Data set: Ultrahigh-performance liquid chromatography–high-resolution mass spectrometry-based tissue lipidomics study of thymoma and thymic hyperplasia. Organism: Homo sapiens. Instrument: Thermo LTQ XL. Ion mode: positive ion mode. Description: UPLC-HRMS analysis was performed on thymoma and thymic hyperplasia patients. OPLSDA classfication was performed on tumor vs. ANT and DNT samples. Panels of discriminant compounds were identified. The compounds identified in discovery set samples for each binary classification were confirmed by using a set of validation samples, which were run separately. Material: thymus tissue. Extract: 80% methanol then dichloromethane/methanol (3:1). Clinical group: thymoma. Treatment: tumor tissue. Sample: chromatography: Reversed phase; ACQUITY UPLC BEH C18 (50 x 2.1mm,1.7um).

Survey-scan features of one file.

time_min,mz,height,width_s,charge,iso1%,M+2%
5.96,540.533,1.3e6,11,1,34,4
6.01,852.557,1.5e5,11,1,41,11
6.04,794.569,6.8e5,12,1,41,7
6.04,718.537,2.1e5,22,-,-,-
6.07,719.569,1.7e6,11,1,42,7
6.07,536.164,7.6e5,13,1,49,27
6.07,102.127,2.2e5,8,-,-,-
6.14,758.559,2.5e5,11,1,11,-
6.14,430.379,2.2e5,6,1,19,2
6.14,283.299,1.5e5,9,1,15,-
6.14,772.526,1.4e5,7,1,35,9
6.16,240.268,4.2e5,9,1,16,-
6.20,744.554,2.6e6,12,1,45,7
6.20,740.522,4.5e5,10,1,32,6
6.28,806.570,3.5e7,12,1,51,23
6.29,807.549,1.5e5,10,-,-,-
6.35,770.569,6.4e5,13,1,39,7
6.37,832.584,6.9e6,11,1,55,15
6.37,858.600,2.4e6,13,1,55,11
6.42,792.591,6.7e5,9,1,42,7
6.48,510.487,5.0e5,7,1,26,2
6.49,750.563,2.8e5,8,1,27,5
6.62,706.538,6.7e6,13,1,43,6
6.63,703.576,3.5e7,14,1,43,10
6.68,834.599,7.4e5,8,1,38,-
6.71,536.502,1.4e5,7,1,20,-
6.72,764.523,1.8e6,10,1,39,4
6.74,783.545,1.6e5,6,-,-,-
6.75,782.640,1.4e5,19,-,-,-
6.80,782.570,7.5e7,18,1,49,13
6.80,173.795,2.0e5,10,-,-,-
6.80,173.907,2.0e5,9,-,-,-
6.83,785.576,1.4e6,16,1,7,1
6.83,782.623,2.4e5,12,1,52,-
6.83,782.506,2.1e5,15,1,44,13
6.84,782.521,2.3e5,13,1,52,19
6.86,782.607,3.6e5,17,1,51,-
6.86,783.538,2.5e5,4,1,29,-
6.87,782.598,5.7e5,15,1,33,-
6.87,782.540,5.4e5,14,1,29,13
6.87,783.599,2.6e5,11,-,-,-
6.91,782.530,3.3e5,7,-,-,-
6.93,790.536,7.2e5,13,1,36,8
6.94,808.584,2.8e7,12,1,51,14
6.97,732.554,7.1e6,13,1,45,9
6.97,782.543,2.5e5,4,-,-,-
6.97,808.557,1.9e5,11,1,43,-
7.00,790.572,9.0e5,8,1,43,8
7.08,834.600,6.2e6,13,1,53,9
7.09,758.499,1.9e5,15,1,45,13
7.11,758.594,5.0e5,5,1,48,12
7.11,168.462,2.0e5,4,-,-,-
7.11,758.524,2.0e5,5,1,52,-
7.11,168.573,1.6e5,4,-,-,-
7.14,758.570,8.0e7,17,1,47,12
7.16,758.540,5.2e5,15,1,52,14
7.19,758.608,3.8e5,13,-,-,-
7.22,758.621,2.0e5,16,1,34,-
7.22,758.636,1.9e5,15,1,48,-
7.25,836.540,3.3e5,15,1,44,12
7.25,820.581,2.2e5,13,1,46,-
7.25,784.558,1.5e5,11,1,45,14
7.27,784.614,1.6e5,20,-,-,-
7.28,784.548,1.4e5,14,1,47,15
7.30,700.571,7.0e5,11,1,35,7
7.30,758.538,1.9e5,9,-,-,-
7.36,740.523,4.2e6,12,1,45,8
7.37,792.588,1.3e6,13,1,44,8
7.37,784.625,1.4e5,15,-,-,-
7.41,705.590,3.3e6,13,1,41,6
7.41,818.604,1.4e6,12,1,42,8
7.43,780.553,3.6e5,10,1,35,-
7.44,766.539,4.9e6,13,1,47,9
7.46,797.585,1.5e5,14,1,10,-
7.47,798.598,4.0e5,10,1,40,10
7.49,812.605,1.0e6,11,1,11,-
7.49,792.550,1.6e5,22,1,43,9
7.50,796.582,4.0e5,13,-,-,-
7.52,860.614,4.8e5,9,1,41,12
7.52,100.512,2.7e5,5,-,-,-
7.52,524.502,1.8e5,8,1,29,4
7.53,100.623,1.3e5,11,-,-,-
7.55,904.591,4.7e6,13,1,52,11
7.58,808.584,4.8e6,15,1,53,-
7.59,748.528,4.6e6,14,1,46,9
7.61,766.574,5.3e6,14,1,49,10
7.64,720.554,3.9e6,15,1,42,7
7.67,717.590,1.3e6,14,-,-,-
7.68,784.586,4.0e7,16,1,49,13
7.71,718.593,4.1e5,14,-,-,-
7.71,784.550,2.2e5,12,1,44,-
7.73,774.544,4.8e5,12,1,39,7
7.74,716.522,1.6e6,13,1,38,6
7.82,810.599,9.8e6,17,1,51,12
7.82,746.570,3.5e6,18,1,44,-
7.85,692.557,1.5e5,13,1,36,7
7.86,796.585,7.8e6,13,1,50,11
7.86,742.539,2.2e6,13,1,45,7
7.88,812.541,5.6e5,14,1,36,-
7.89,822.599,7.3e5,12,1,39,8
